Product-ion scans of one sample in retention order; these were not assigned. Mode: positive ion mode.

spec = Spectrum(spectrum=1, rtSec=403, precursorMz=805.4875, masses=np.array([805.4842,524.4722,523.4677,414.2638,413.2589,283.0078]), heights=np.array([16,8,20,8,24,100]))

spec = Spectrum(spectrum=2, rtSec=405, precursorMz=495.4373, masses=np.array([495.4377,493.2821,493.2238,441.2138,293.1205,193.0623,184.8769,158.9447,136.0521,123.0923,123.0188,109.0769,105.0451,95.0610]), heights=np.array([100,23,50,31,25,28,30,27,25,40,32,50,27,40]))

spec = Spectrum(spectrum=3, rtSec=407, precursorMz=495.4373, masses=np.array([495.4331,493.2263,441.2027,433.2790,323.1277,252.8649,251.1048,223.0788,221.0973,184.8694,181.0670,155.0563,137.1135,123.0191,109.0785,81.0431]), heights=np.array([66,64,32,31,38,34,35,33,41,100,37,34,51,32,45,50]))

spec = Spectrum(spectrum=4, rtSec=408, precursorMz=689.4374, masses=np.array([689.4376,687.4437,686.4417,496.4391,495.4369,194.9860]), heights=np.array([12,7,24,7,21,100]))

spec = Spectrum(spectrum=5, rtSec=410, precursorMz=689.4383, masses=np.array([689.4385,687.4418,686.4398,517.4200,496.4388,495.4373,194.9856]), heights=np.array([11,8,30,5,9,16,100]))

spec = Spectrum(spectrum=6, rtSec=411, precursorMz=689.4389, masses=np.array([689.4388,687.4455,686.4391,685.4355,517.4203,496.4409,495.4379,194.9861]), heights=np.array([9,11,36,4,4,9,24,100]))

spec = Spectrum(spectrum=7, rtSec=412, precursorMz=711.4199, masses=np.array([711.4182,709.4599,709.1689,708.1701,607.3907,551.3242,538.4819,537.4861,523.4647,521.4545,341.2641,299.2441,216.9679,198.9572,194.9863,176.9722,137.0350,111.0933]), heights=np.array([100,5,69,79,5,9,13,48,5,9,11,5,20,94,39,8,6,5]))

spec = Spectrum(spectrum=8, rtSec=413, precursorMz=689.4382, masses=np.array([689.4357,687.4436,686.4388,517.4138,496.4416,495.4347,194.9860]), heights=np.array([11,11,48,4,6,17,100]))

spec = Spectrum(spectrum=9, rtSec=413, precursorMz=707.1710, masses=np.array([707.1697,705.3926,704.4472,607.3936,538.4900,537.4883,510.4588,509.4510,395.1525,357.0609,285.0018,216.9697,198.9578,195.9889,194.9861,184.8703,181.0657,95.0594]), heights=np.array([100,4,7,4,4,18,6,5,3,3,3,3,26,5,48,3,4,3]))

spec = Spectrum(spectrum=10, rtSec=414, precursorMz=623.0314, masses=np.array([623.0315,558.0152,541.0068,540.0040,477.9863,475.9908,457.9799,455.9837,415.9672,413.9705,393.9641,351.9528,333.9394,331.9452,290.9163,289.9322,287.9362,269.9249]), heights=np.array([79,36,11,100,42,23,6,21,16,17,30,9,6,14,6,7,6,6]))

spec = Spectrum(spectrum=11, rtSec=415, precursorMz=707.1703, masses=np.array([707.1693,705.3780,704.4509,607.3893,551.3224,538.4955,537.4813,510.4559,509.4576,495.2712,356.0689,299.2473,299.0496,216.9716,198.9576,195.9906,194.9857,123.0949]), heights=np.array([100,3,3,2,3,3,8,2,5,2,2,2,3,3,14,3,45,2]))

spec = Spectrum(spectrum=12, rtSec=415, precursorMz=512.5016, masses=np.array([512.4994,510.5191,510.3180,509.3020,311.2853,285.2541,284.2562,283.2521,274.2608,257.2536,256.2509,237.0912,228.2145,184.8708,137.0368]), heights=np.array([53,4,20,16,7,4,22,99,9,13,100,5,8,15,5]))

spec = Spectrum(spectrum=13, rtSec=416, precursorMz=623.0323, masses=np.array([623.0323,558.0140,541.0043,540.0034,478.9833,477.9860,475.9897,457.9784,455.9822,415.9667,413.9717,393.9648,373.9552,353.9476,351.9529,331.9451,289.9326,269.9256]), heights=np.array([82,33,9,100,5,38,25,6,20,14,16,25,5,5,8,14,8,5]))

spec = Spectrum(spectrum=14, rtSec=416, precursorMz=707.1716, masses=np.array([707.1724,705.4892,705.3842,704.4518,703.4482,551.3267,538.4860,537.4880,532.4434,510.4597,509.4521,495.2553,475.2423,287.1857,216.9695,198.9575,195.9892,194.9856]), heights=np.array([100,5,7,6,7,9,5,18,5,15,11,5,4,4,5,28,9,90]))

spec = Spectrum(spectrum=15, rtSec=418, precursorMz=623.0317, masses=np.array([623.0317,558.0148,541.0065,540.0038,477.9862,475.9891,457.9809,455.9843,415.9662,413.9708,393.9651,353.9464,351.9490,331.9448,329.9492,290.9163,289.9322,269.9243]), heights=np.array([80,35,10,100,38,23,7,21,16,15,25,5,8,14,5,6,8,5]))

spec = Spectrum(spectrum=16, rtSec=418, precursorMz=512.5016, masses=np.array([512.4993,510.2302,509.4478,509.2481,443.3075,284.2563,283.2520,274.2609,267.1381,257.2558,256.2508,237.0932,228.2172,223.0799,184.8696,165.0694,109.0749,70.0356]), heights=np.array([63,6,7,7,5,10,99,6,5,10,100,5,6,6,5,6,6,5]))

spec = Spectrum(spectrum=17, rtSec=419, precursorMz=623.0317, masses=np.array([623.0323,558.0150,541.0078,540.0046,477.9859,475.9913,457.9800,455.9844,415.9662,413.9707,393.9643,373.9557,351.9534,331.9446,291.9278,289.9325,287.9365,269.9243]), heights=np.array([80,36,10,100,40,22,7,22,13,16,27,5,11,13,8,6,6,5]))

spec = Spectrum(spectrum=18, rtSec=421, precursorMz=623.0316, masses=np.array([623.0317,558.0142,541.0082,540.0042,477.9856,475.9893,457.9764,455.9832,415.9683,413.9713,393.9629,351.9520,331.9449,291.9271,290.9158,289.9318,287.9356,269.9266]), heights=np.array([83,40,12,100,42,27,8,25,16,17,30,12,18,5,6,10,5,6]))

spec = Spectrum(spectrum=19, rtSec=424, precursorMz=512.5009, masses=np.array([512.5001,510.2318,509.5821,509.4503,311.2850,284.2586,283.2519,257.2533,256.2520,228.2180,209.0636,184.8728,109.0763,102.0667,88.0483]), heights=np.array([54,7,6,8,13,13,89,17,100,8,9,6,7,7,16]))

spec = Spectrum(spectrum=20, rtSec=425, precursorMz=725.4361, masses=np.array([725.4364,687.4490,686.4412,685.4370,198.9577,194.9861]), heights=np.array([31,9,48,100,29,4]))

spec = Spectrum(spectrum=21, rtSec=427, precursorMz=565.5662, masses=np.array([563.4166,563.3812,328.3317,327.3267,312.3078,311.3010,310.3006,309.3171,300.2981,299.2946,284.2831,283.2705,282.2685,281.2835,193.0643,181.0704]), heights=np.array([6,5,6,21,5,29,93,13,7,15,12,28,100,18,5,4]))

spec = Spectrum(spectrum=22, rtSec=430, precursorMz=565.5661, masses=np.array([565.5627,327.3279,312.3097,311.3006,310.3013,309.3163,300.2973,299.2947,284.2799,283.2706,282.2682,281.2825]), heights=np.array([4,16,7,23,86,16,6,21,13,20,100,18]))

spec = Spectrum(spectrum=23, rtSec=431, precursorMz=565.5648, masses=np.array([328.3363,327.3247,312.3060,311.3033,310.3000,309.3188,300.2980,299.2950,284.2846,283.2715,282.2674,281.2829]), heights=np.array([4,19,6,19,86,17,5,21,7,20,100,18]))

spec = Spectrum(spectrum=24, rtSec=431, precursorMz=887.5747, masses=np.array([887.5748,753.4769,725.4366,659.3622,646.3409,645.4055,645.3440,632.3325,631.3236,347.0897,226.9353,194.9847]), heights=np.array([100,1,2,5,2,1,2,2,6,1,2,1]))

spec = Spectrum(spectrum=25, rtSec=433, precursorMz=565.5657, masses=np.array([327.3266,312.3129,311.3050,310.3004,309.3157,299.2950,284.2820,283.2730,282.2682,281.2845]), heights=np.array([23,7,25,100,17,16,4,21,90,10]))

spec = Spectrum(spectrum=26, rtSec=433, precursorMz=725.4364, masses=np.array([725.4382,687.4460,686.4407,685.4368,198.9580]), heights=np.array([22,11,54,100,24]))

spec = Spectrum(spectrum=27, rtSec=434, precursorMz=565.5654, masses=np.array([327.3286,311.3037,310.3002,309.3147,300.2987,299.2933,284.2805,283.2713,282.2679,281.2827]), heights=np.array([18,29,100,14,5,15,5,15,94,16]))

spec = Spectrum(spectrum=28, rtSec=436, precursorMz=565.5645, masses=np.array([327.3282,312.3089,311.3043,310.3013,309.3151,300.2989,299.2965,284.2794,283.2707,282.2677,281.2826]), heights=np.array([18,6,26,98,15,4,19,7,28,100,17]))

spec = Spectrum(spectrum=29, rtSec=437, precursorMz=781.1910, masses=np.array([781.1927,779.5231,779.4592,778.5640,725.4346,712.4185,711.4127,551.3223,357.0599,355.0576,300.0523,299.0522,223.0486,198.9552,122.0730,118.1003,116.1191,105.0460]), heights=np.array([100,5,3,3,4,5,5,4,5,3,4,4,3,5,10,3,10,7]))

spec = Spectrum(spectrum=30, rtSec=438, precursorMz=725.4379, masses=np.array([725.4357,687.4427,686.4409,685.4367,198.9581]), heights=np.array([17,10,45,100,14]))

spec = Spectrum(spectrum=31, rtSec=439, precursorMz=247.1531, masses=np.array([165.0932,148.0661,125.0667,124.0637,107.0356]), heights=np.array([10,28,13,100,8]))

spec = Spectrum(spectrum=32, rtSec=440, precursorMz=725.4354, masses=np.array([725.4355,687.4430,686.4418,685.4373,198.9571]), heights=np.array([16,10,43,100,12]))

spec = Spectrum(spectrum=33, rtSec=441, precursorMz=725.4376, masses=np.array([725.4359,687.4451,686.4398,685.4366,198.9578]), heights=np.array([13,10,46,100,15]))

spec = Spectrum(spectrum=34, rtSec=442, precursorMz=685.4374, masses=np.array([685.4370,194.9856]), heights=np.array([100,1]))

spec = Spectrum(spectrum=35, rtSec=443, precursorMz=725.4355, masses=np.array([725.4363,687.4475,686.4398,685.4366,198.9577]), heights=np.array([15,8,46,100,14]))

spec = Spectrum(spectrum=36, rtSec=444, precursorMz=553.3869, masses=np.array([553.3870,551.6326,551.3664,550.6260,313.1701,229.1402]), heights=np.array([7,54,4,100,16,5]))

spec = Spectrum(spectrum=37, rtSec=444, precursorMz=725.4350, masses=np.array([725.4353,687.4414,686.4391,685.4376,198.9575]), heights=np.array([28,9,43,100,19]))

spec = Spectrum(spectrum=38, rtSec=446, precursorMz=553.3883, masses=np.array([551.6299,550.6276,313.1724,298.3378,229.1400]), heights=np.array([58,100,10,7,4]))

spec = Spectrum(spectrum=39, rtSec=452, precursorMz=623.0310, masses=np.array([623.0321,558.0133,541.0081,540.0027,477.9848,475.9902,457.9772,455.9825,415.9657,413.9688,393.9637,353.9460,351.9511,331.9446,329.9462,289.9324,269.9277,125.9683]), heights=np.array([92,38,12,100,43,30,8,19,16,16,30,7,11,19,7,9,6,7]))

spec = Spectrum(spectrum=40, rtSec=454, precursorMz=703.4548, masses=np.array([703.4552,701.4313,700.4230,531.4399,510.4605,509.4553,226.9368,195.9906,194.9857,176.9731]), heights=np.array([91,6,8,4,7,18,4,6,100,6]))

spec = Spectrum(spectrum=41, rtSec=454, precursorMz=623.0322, masses=np.array([623.0323,621.4252,558.0140,541.0034,540.0029,477.9851,475.9917,455.9838,415.9669,413.9731,393.9649,373.9555,351.9510,331.9474,290.9156,289.9325,269.9250,247.9223]), heights=np.array([95,6,31,8,100,36,21,21,13,19,19,6,7,16,6,7,7,5]))

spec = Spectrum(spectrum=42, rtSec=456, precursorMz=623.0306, masses=np.array([623.0325,558.0114,541.0067,540.0035,477.9850,475.9916,457.9753,455.9827,415.9638,413.9702,393.9631,391.9666,353.9438,351.9506,333.9396,331.9479,289.9288,274.9229]), heights=np.array([78,25,10,100,41,14,8,18,13,18,23,4,7,7,6,10,6,4]))

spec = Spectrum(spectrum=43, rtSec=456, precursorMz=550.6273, masses=np.array([550.6268,548.3524,343.2112,326.1947,309.1171,298.3389,267.1088,235.1172,229.1411,223.0786,211.1279,209.0625,123.0183,62.9558]), heights=np.array([100,1,1,2,2,5,2,2,3,2,3,2,2,1]))

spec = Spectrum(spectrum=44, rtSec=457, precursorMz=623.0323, masses=np.array([623.0316,621.4214,558.0142,541.0057,540.0037,477.9843,475.9901,455.9839,415.9684,413.9724,393.9653,353.9457,351.9528,333.9376,331.9470,329.9515,291.9266,269.9241]), heights=np.array([96,9,32,12,100,48,27,17,22,19,32,7,8,7,17,6,9,8]))

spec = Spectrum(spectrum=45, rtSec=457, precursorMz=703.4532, masses=np.array([703.4536,701.4220,700.4210,671.3796,607.3843,510.4588,509.4517,226.9367,196.9923,195.9868,194.9866,176.9735]), heights=np.array([33,5,4,5,5,10,23,5,4,4,100,4]))

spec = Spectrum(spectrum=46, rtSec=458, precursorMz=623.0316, masses=np.array([623.0316,621.4158,558.0141,541.0096,540.0031,477.9847,475.9903,457.9767,455.9822,415.9677,413.9682,395.9617,393.9649,391.9732,353.9481,351.9514,331.9449,289.9334]), heights=np.array([88,6,37,10,100,46,27,7,22,14,12,7,19,7,8,14,12,7]))

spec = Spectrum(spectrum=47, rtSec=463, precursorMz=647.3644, masses=np.array([647.3627,645.5351,645.4702,645.3395,629.0974,585.5071,441.2853,357.1279,347.1716,226.9347,217.0284,197.0581,189.1484,172.9603,158.9443,123.0188,90.9512]), heights=np.array([100,3,2,1,1,2,2,1,3,3,1,2,1,3,5,2,2]))

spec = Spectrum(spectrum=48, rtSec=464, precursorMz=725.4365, masses=np.array([725.4361,687.4407,686.4402,685.4381,216.9679,198.9575,102.1024]), heights=np.array([48,10,47,100,7,35,5]))

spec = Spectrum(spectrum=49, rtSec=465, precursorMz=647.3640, masses=np.array([647.3645,645.5580,645.4868,645.4291,645.3583,644.5316,591.4116,585.5317,441.2867,347.1723,252.8648,237.0938,226.9382,172.9628,147.0964,134.9778,132.9641,90.9520]), heights=np.array([100,2,2,1,1,1,1,1,2,1,1,1,1,1,1,1,1,1]))

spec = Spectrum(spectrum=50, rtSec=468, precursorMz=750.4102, masses=np.array([712.3818,711.3815,710.3851,709.3820,685.4446,226.9365,198.9592,158.9462,88.0848]), heights=np.array([20,63,41,100,4,6,5,5,4]))

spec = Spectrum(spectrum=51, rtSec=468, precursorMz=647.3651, masses=np.array([647.3658,645.5241,645.4799,645.4347,609.4191,608.4195,441.2908,403.2332,303.1816,295.1407,277.1250,226.9377,200.9395,179.0500,175.0177,172.9629,158.9446,90.9511]), heights=np.array([100,6,4,4,4,10,4,3,3,3,3,3,3,3,3,3,8,4]))

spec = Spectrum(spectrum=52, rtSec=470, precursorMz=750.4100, masses=np.array([712.3848,711.3833,710.3851,709.3817,198.9582,88.0868]), heights=np.array([16,51,51,100,5,4]))

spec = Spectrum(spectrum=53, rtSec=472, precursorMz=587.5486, masses=np.array([587.5479,585.5305,585.4257,585.3674,585.3281,558.0169,530.3768,520.2668,519.2543,497.2732,474.3018,449.1729,418.2415,323.1216,265.1299,158.9441,132.9618,107.9432]), heights=np.array([100,5,6,3,3,2,2,6,26,2,4,2,4,2,2,4,2,2]))

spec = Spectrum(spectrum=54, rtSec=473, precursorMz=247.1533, masses=np.array([165.0944,148.0657,125.0662,124.0636,107.0363]), heights=np.array([8,28,5,100,12]))

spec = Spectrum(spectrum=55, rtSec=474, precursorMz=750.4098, masses=np.array([713.3896,712.3805,711.3832,710.3857,709.3806]), heights=np.array([4,23,51,52,100]))

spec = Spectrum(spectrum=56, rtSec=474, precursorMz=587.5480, masses=np.array([587.5473,585.5286,585.4464,585.3348,531.3673,521.2612,520.2635,519.2576,474.3080,251.1092,197.0600,165.0691,90.9518]), heights=np.array([100,6,13,3,2,2,8,24,10,2,2,2,2]))

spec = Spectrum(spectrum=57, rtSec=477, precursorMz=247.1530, masses=np.array([165.0949,148.0667,124.0641,107.0357]), heights=np.array([9,21,100,10]))

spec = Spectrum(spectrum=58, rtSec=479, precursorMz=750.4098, masses=np.array([713.3876,712.3826,711.3817,710.3849,709.3818,226.9355]), heights=np.array([5,20,54,49,100,6]))

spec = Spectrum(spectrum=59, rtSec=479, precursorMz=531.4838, masses=np.array([531.4827,529.4224,529.2727,353.1620,258.9668,226.9348,184.8698,175.0226,172.9629,158.9412,134.9832,104.9677,90.9509]), heights=np.array([100,3,6,3,3,4,4,3,4,7,3,3,11]))

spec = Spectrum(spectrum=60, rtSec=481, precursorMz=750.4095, masses=np.array([712.3820,711.3822,710.3859,709.3834,226.9364]), heights=np.array([22,59,49,100,5]))

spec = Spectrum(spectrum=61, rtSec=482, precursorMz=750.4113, masses=np.array([712.3787,711.3829,710.3862,709.3824,198.9573,88.0855]), heights=np.array([22,53,48,100,4,7]))

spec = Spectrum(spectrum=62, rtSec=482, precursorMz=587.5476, masses=np.array([587.5497,585.5204,585.4475,585.2935,585.2551,529.4686,521.2563,520.2530,519.2569,498.2758,497.2712,315.1907,237.0920,191.0095,172.9643,158.9429,104.9685,90.9504]), heights=np.array([100,6,22,2,2,2,2,5,26,2,3,3,3,4,2,4,3,4]))

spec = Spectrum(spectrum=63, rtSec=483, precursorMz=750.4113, masses=np.array([712.3824,711.3824,710.3857,709.3820,685.4459,226.9353,88.0863]), heights=np.array([21,51,54,100,5,4,8]))

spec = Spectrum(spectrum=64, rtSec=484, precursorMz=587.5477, masses=np.array([587.5483,585.5189,585.4485,520.2598,519.2602,497.2762,437.1878,355.9156,253.1288,226.9365,196.9767,172.9610,158.9426,123.0205,104.9657]), heights=np.array([100,6,19,12,31,3,2,2,2,3,3,2,2,3,3]))

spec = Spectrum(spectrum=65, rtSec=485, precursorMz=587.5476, masses=np.array([587.5474,585.5112,585.4490,585.4048,520.2592,519.2594,385.2273,385.1739,350.9900,291.0805,282.9658,207.1228,200.9394,176.9974,158.9457,123.0160,104.9684,90.9501]), heights=np.array([100,7,24,4,7,26,2,3,2,3,2,2,3,3,5,3,2,4]))

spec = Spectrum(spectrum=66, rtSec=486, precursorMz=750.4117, masses=np.array([750.4086,712.3812,711.3826,710.3849,709.3818,693.3514,685.4316,311.2813,226.9361,198.9561,158.9472,88.0854]), heights=np.array([5,26,59,66,100,5,6,5,11,10,4,11]))

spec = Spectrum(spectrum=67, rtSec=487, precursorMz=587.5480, masses=np.array([587.5486,585.5272,585.4491,585.3919,585.3434,561.9128,529.3865,520.2662,519.2586,317.2007,271.1146,226.9355,216.9062,162.9811,158.9432,123.0168,90.9523]), heights=np.array([100,8,22,2,2,2,2,9,27,3,3,3,2,2,3,3,3]))

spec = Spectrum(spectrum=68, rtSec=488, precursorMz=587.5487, masses=np.array([587.5482,585.4483,584.4932,584.3046,528.3840,520.2567,519.2555,226.9373,214.9510,176.9939,172.9614,158.9424,90.9490]), heights=np.array([100,37,3,3,2,9,27,3,2,3,2,4,4]))

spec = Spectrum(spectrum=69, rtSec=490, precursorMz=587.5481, masses=np.array([587.5475,585.4486,585.3790,529.3834,520.2616,519.2624,497.2712,237.0955,195.0858,184.8733,123.0233,90.9517]), heights=np.array([100,41,4,6,12,34,5,3,3,3,3,3]))

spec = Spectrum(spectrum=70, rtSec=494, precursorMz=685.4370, masses=np.array([685.4368,683.4280]), heights=np.array([100,1]))

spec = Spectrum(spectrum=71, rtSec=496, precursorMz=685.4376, masses=np.array([685.4377]), heights=np.array([100]))

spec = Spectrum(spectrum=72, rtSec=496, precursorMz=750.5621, masses=np.array([686.4436,685.4384,240.9507,226.9361,198.9599,89.0885,88.0854]), heights=np.array([26,68,5,10,5,7,100]))

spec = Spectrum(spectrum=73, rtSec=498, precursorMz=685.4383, masses=np.array([685.4385]), heights=np.array([100]))

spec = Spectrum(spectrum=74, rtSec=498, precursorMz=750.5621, masses=np.array([687.4539,686.4382,685.4376,226.9371,198.9549,88.0857]), heights=np.array([5,29,98,6,5,100]))

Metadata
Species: Staphylococcus sp.
Instrument: impact HD
Extract: SPE HLB, 100% MeOH elution
Setting: human skin isolate
Material: culture extract of skin isolate
Medium: TSB
Project: Human Skin Microbiome Isolates
